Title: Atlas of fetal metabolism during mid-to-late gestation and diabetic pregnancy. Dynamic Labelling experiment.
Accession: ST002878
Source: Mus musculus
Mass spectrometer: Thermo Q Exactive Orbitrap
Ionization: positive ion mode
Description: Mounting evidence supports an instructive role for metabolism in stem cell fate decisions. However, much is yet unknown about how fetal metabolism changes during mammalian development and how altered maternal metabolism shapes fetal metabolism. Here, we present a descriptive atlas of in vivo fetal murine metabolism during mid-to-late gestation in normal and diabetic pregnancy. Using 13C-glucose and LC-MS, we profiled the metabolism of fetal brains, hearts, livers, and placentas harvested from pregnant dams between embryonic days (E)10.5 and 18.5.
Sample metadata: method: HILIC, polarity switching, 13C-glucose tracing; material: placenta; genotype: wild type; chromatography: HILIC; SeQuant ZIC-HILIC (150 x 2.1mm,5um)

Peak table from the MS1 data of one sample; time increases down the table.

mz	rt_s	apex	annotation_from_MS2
283.1091	431	1.9e5
361.0867	431	1.8e5
263.1461	431	1.5e5
446.1582	431	1.4e5
114.0663	434	1.8e6
132.0716	434	1.7e6
108.0115	434	1.3e6
259.1077	434	4.1e5
343.1636	434	4.0e5
132.0862	434	2.5e5
167.0482	434	1.9e5
215.0691	434	1.7e5
361.1643	434	1.6e5
126.0220	437	3.0e7
230.0953	437	6.3e6	Ergothioneine, C9H16N3O2S [M]+
79.0217	437	1.0e6
186.1057	437	9.4e5
251.0360	437	8.5e5
501.0649	437	3.2e5
626.0791	437	2.6e5
376.0503	437	1.8e5
114.0915	437	1.8e5
751.0922	437	1.6e5
127.0196	437	1.4e5
876.1082	437	1.3e5
309.1284	440	5.2e5
129.0660	440	4.4e5
110.0272	440	3.9e5
773.0751	440	3.1e5
315.1484	440	2.1e5
217.1292	440	1.4e5
523.0460	440	1.3e5
148.0037	443	1.8e5
147.0700	443	1.8e5
130.0550	443	1.6e5
130.0498	447	2.4e7
147.0762	447	2.3e7	Glutamine, C5H10N2O3 [M+H]+
84.0448	447	1.7e6
101.0712	447	8.9e5
150.0862	447	5.6e5
171.0761	447	2.1e5
148.0733	447	1.9e5
151.0475	447	1.8e5
189.1231	447	1.6e5
169.9855	447	1.4e5
151.0895	447	1.3e5
146.0923	450	2.3e6
84.0449	450	1.7e6
133.0602	450	1.1e6
169.0581	450	5.8e5
160.1078	453	3.9e5
190.1183	453	3.6e5
123.0553	453	2.9e5
370.0513	453	2.5e5
155.0424	453	1.7e5
173.0918	453	1.5e5
348.0695	456	3.9e6	C10H15N5O7P+
136.0616	456	2.3e5
664.1149	460	1.8e6
559.1569	460	7.9e5
332.5610	460	2.7e5
426.0464	460	1.8e5
123.0553	463	1.0e6
87.0445	463	5.9e5
86.0605	463	4.9e5
308.0970	463	4.6e5
90.0554	463	3.5e5
282.2785	463	2.6e5
120.0656	463	1.6e5
212.0843	463	1.5e5
104.0709	466	1.6e6
288.0741	466	1.4e6	C8H18NO8S+
290.0867	466	9.0e5
326.1074	466	7.9e5	N-Glycolylneuraminic acid, C11H19NO10 [M+H]+
348.0889	466	7.6e5
294.0942	466	5.0e5
219.0971	466	3.9e5
270.0636	466	2.9e5
168.0323	466	1.3e5
106.0501	469	4.6e5
168.0435	469	4.1e5
310.0559	469	1.7e5
473.1186	469	1.6e5
152.0486	472	9.9e5
190.0707	472	1.3e5
568.1834	472	1.3e5
216.0627	475	8.1e5
76.0399	475	1.7e5
148.0603	479	1.2e7	C5H9NO4 [M+H]+
118.0612	479	7.8e6
130.0498	479	4.7e6
102.0553	479	1.4e6
84.0449	479	1.0e6
238.0446	479	3.5e5
329.1480	479	3.4e5
101.0349	479	2.3e5
85.0482	479	1.7e5
86.0516	479	1.2e5
192.0241	482	1.8e5
159.0763	485	3.6e6	C6H11N2O3+
176.1029	485	2.6e6	Citrulline, C6H13N3O3 [M+H]+
198.0846	485	3.5e5
113.0711	485	3.1e5
218.1496	485	1.2e5
116.0708	485	1.2e5
184.0731	492	6.0e7	C5H15NO4P+
399.1437	492	1.6e6	S-adenosyl-L-methionine, C15H22N6O5S [M+H]+
206.0550	492	1.6e6
367.1385	492	1.1e6	C10H29N2O8P2+
162.0759	492	4.5e5
395.1603	492	4.4e5
124.9999	492	2.5e5
144.0654	492	2.3e5
185.0705	492	2.0e5
176.0552	492	1.9e5
222.0287	492	1.8e5
116.0344	492	1.6e5
158.0447	492	1.5e5
250.0929	492	1.4e5
427.1050	492	1.2e5
262.0501	495	2.0e6
134.0447	495	1.4e6
162.1123	495	1.3e6
358.1212	495	4.1e5
249.0535	495	3.7e5
282.2786	495	2.6e5
336.1393	495	2.4e5
365.1045	495	1.6e5
184.0842	495	1.3e5
275.0520	498	6.5e5
260.0736	498	1.9e5
297.0340	501	1.9e5
109.0762	501	1.3e5
126.1027	504	2.6e5
114.0915	504	1.7e5
192.0323	507	1.4e6
146.0270	507	7.4e5	C5H8NO2S+
357.1220	507	3.6e5
195.0425	507	3.5e5
98.9846	507	2.0e5
245.1128	507	1.7e5
489.1137	511	2.3e6	Citicoline, C14H26N4O11P2 [M+H]+
276.1186	511	8.8e5	C10H18N3O6+
511.0958	511	3.8e5
112.0508	511	1.6e5
205.0819	511	1.6e5
147.0763	511	1.5e5
79.0218	514	1.1e6
325.0425	517	1.4e5
212.0434	520	2.1e6
428.0359	520	1.0e6
231.0972	520	4.2e5
132.0768	520	1.3e5
423.1299	520	1.3e5
450.0177	520	1.3e5
204.0866	524	8.1e5	C8H14NO5+
608.0877	524	7.0e5
138.0549	524	3.3e5	C7H8NO2+
630.0695	524	2.2e5
114.0664	524	1.7e5
171.1126	527	6.2e5	C8H15N2O2+
309.1650	527	4.8e5	C12H25N2O7+
291.1545	527	2.2e5
324.0584	527	2.1e5
315.1851	527	1.7e5
615.1534	527	1.6e5
203.0525	530	2.3e5
234.0767	534	1.3e6
250.0505	534	3.0e5
142.0263	537	3.1e6
283.0449	537	1.1e6	C4H17N2O8P2+
164.0081	537	4.4e5
305.0267	537	3.1e5
353.1134	537	2.8e5
424.0635	537	2.6e5
276.1549	540	1.7e6	C11H21N3O5 [M+H]+
104.1073	540	1.0e6
114.0915	540	3.5e5
131.1179	540	2.9e5
527.1572	540	1.6e5
104.1072	550	2.9e7
104.1073	553	3.8e7
105.1042	553	1.4e5
324.0583	560	1.6e5
337.1710	563	5.9e5
343.1911	563	2.1e5
309.1650	567	4.4e5	C12H25N2O7+
291.1544	567	1.7e5
315.1851	567	1.6e5
282.2785	570	1.3e5
508.0021	576	1.2e6
405.0086	576	6.5e5	C9H15N2O12P2+
175.1440	576	5.1e5	C8H19N2O2+
484.1156	576	3.0e5
529.9842	576	2.1e5
171.1126	579	5.5e5	C8H15N2O2+
291.1293	579	2.0e5
364.0643	586	2.2e5
79.0218	593	9.9e5
242.6415	593	4.0e5
